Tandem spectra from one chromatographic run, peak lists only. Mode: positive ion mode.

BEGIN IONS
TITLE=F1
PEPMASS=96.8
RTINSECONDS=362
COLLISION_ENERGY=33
96.8 124
95.8 999
END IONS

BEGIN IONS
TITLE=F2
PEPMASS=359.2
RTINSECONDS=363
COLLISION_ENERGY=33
341.5 999
END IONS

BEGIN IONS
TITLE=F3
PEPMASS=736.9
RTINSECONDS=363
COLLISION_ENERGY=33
719.8 104
718.6 311
575.6 96
574.6 227
557.8 71
556.6 313
552.7 21
511.6 29
510.5 192
493.6 46
492.4 81
483.5 215
482.5 999
464.6 20
449.6 52
320.3 48
END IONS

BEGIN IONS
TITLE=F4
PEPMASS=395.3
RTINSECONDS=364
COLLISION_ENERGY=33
283.2 146
264.9 291
153.0 999
END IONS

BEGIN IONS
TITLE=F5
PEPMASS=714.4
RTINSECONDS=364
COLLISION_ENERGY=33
697.5 98
696.6 999
679.8 161
679.1 36
661.5 32
552.4 41
534.6 193
516.6 24
509.6 59
415.4 86
397.3 38
END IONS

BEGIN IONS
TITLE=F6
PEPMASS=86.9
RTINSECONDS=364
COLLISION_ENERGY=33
86.8 999
69.9 1
68.9 1
57.1 1
55.0 2
END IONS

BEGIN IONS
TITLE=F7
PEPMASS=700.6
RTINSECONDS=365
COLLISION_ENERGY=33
683.7 999
683.0 315
681.6 76
430.3 76
429.4 363
358.5 31
357.4 159
269.1 22
END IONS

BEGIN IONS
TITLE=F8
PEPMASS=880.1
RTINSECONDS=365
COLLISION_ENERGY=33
862.8 150
861.8 478
860.8 392
847.9 170
846.9 233
843.6 243
833.5 231
829.9 164
793.8 221
791.6 177
624.6 166
623.7 152
619.8 222
607.7 227
606.7 203
605.8 279
604.7 301
602.7 626
601.6 999
599.5 199
597.7 444
595.3 343
594.4 516
593.2 154
579.6 991
578.6 465
577.7 295
287.1 771
END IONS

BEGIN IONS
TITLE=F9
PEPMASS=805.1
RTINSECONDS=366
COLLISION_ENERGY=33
787.2 177
785.7 198
774.1 83
773.2 80
771.6 68
649.5 85
641.7 173
629.8 110
620.0 131
619.1 60
605.0 100
587.0 60
549.7 241
549.1 138
547.6 239
546.6 86
535.4 93
525.6 259
524.5 228
523.6 677
522.5 371
521.4 999
520.3 320
519.5 427
507.4 131
497.4 350
491.8 83
411.2 59
END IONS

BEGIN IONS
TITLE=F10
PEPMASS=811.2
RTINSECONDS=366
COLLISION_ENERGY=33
417.3 999
END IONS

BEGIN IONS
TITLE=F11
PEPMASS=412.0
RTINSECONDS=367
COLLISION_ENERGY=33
396.5 117
393.4 929
385.4 377
382.7 503
355.2 464
345.2 489
341.5 999
336.4 210
326.9 611
301.4 528
299.3 116
296.2 335
249.4 408
241.2 95
197.3 276
185.2 247
END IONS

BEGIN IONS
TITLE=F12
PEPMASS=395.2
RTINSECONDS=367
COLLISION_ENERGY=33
264.9 234
263.9 24
153.0 999
END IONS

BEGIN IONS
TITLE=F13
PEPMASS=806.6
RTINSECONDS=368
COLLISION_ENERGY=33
789.5 154
788.2 999
787.3 491
783.0 488
769.5 202
756.8 236
730.2 150
705.6 265
667.0 235
655.1 615
626.6 264
621.5 155
619.6 145
609.0 375
608.3 324
606.8 139
584.4 94
542.9 143
535.5 202
521.5 387
478.6 241
473.6 239
465.8 129
463.4 152
366.5 120
339.4 117
278.2 275
263.4 339
END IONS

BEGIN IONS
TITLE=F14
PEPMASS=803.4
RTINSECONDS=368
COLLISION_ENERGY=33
784.0 34
782.5 119
777.3 110
770.0 37
767.6 100
757.3 76
743.2 64
739.2 32
719.6 138
659.0 78
640.3 61
638.2 65
619.7 89
615.1 99
604.7 35
591.8 39
553.7 46
548.1 55
546.2 113
525.7 62
524.4 191
523.6 883
521.6 123
520.6 356
519.4 999
517.5 62
515.0 64
417.7 32
END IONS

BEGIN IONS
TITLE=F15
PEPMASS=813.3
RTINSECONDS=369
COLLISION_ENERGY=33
418.4 238
417.3 999
END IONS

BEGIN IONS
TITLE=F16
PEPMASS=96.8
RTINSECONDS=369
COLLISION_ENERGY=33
96.9 999
94.8 19
END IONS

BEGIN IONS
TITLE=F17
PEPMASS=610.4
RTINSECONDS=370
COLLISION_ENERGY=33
593.7 126
592.6 930
591.6 604
577.0 39
575.7 99
574.6 545
573.6 237
415.0 28
371.2 63
356.1 100
355.1 999
337.4 81
336.4 290
335.3 383
314.3 216
313.3 502
298.8 23
285.0 111
281.1 104
269.0 23
267.1 146
262.3 79
261.2 130
244.3 27
243.2 32
221.2 55
END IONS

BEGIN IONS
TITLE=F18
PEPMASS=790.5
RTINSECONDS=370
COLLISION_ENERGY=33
771.6 21
605.7 999
603.7 57
535.7 58
521.4 325
511.5 218
497.6 32
END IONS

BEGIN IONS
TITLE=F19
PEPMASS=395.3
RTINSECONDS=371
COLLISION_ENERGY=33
265.1 271
264.3 67
153.0 999
152.2 47
END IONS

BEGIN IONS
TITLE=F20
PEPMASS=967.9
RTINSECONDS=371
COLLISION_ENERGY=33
806.9 35
805.8 95
688.6 132
687.6 475
684.6 309
683.6 999
683.0 102
681.6 39
525.5 45
522.6 24
521.5 93
405.4 26
347.4 21
END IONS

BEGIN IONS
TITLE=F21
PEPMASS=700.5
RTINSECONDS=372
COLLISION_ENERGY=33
683.5 999
682.8 538
681.5 292
680.8 56
519.8 20
430.4 129
429.3 730
427.4 33
413.5 24
385.4 27
375.1 60
358.4 39
357.3 402
339.5 25
269.1 21
253.1 21
END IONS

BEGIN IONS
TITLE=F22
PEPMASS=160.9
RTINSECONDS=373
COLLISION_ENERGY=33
144.0 48
143.0 65
128.9 999
128.1 64
END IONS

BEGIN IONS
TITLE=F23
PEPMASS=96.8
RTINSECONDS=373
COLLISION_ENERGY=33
97.0 999
68.9 13
END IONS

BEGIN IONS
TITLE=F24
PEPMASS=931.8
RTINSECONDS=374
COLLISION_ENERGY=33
770.7 24
769.7 46
682.6 114
681.6 449
654.5 242
653.6 999
519.5 22
491.4 57
405.3 25
END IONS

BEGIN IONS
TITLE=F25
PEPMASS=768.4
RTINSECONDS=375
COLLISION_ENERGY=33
751.8 36
750.8 61
749.8 75
748.7 48
733.2 61
732.3 33
589.5 999
578.6 84
577.7 63
571.7 339
551.7 178
549.7 40
523.8 316
521.7 41
509.6 77
507.6 30
496.7 59
495.6 500
493.6 47
491.5 62
489.6 54
467.7 52
463.4 65
461.6 29
339.3 31
337.4 38
311.4 30
309.4 49
END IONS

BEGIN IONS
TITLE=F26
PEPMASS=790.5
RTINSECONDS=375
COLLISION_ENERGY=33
605.7 999
END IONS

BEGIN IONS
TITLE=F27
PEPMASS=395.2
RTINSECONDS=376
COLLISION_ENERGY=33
265.1 172
264.4 114
153.0 999
152.1 29
END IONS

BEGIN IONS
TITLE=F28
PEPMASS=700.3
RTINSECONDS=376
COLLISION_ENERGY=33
683.5 199
682.8 182
681.5 392
680.7 347
663.8 49
663.0 56
538.7 23
537.5 46
523.7 28
519.8 38
447.5 21
430.4 213
429.4 999
425.7 46
411.4 21
385.3 49
383.5 29
376.4 35
375.3 22
358.4 54
357.4 439
285.4 31
270.1 24
269.0 54
END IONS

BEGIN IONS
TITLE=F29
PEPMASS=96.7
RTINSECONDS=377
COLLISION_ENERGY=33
96.9 999
95.0 21
END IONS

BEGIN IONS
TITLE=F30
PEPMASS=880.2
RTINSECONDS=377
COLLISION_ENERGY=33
862.7 147
861.7 427
860.8 213
858.6 127
847.7 180
843.7 130
834.9 80
833.8 100
832.7 224
793.7 78
792.8 139
791.4 132
607.7 479
606.7 98
605.7 128
605.1 99
603.7 183
602.6 491
601.7 870
595.4 123
580.6 82
579.8 999
578.7 201
577.8 200
576.8 105
575.8 121
563.7 88
551.8 85
END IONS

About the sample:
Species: Nicotiana tabacum
Run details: strain: White Burley; method: LC-MS positive ion mode, Thermo LTQ; material: leaf
Data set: M-CMV infected Nicotiana tabacum
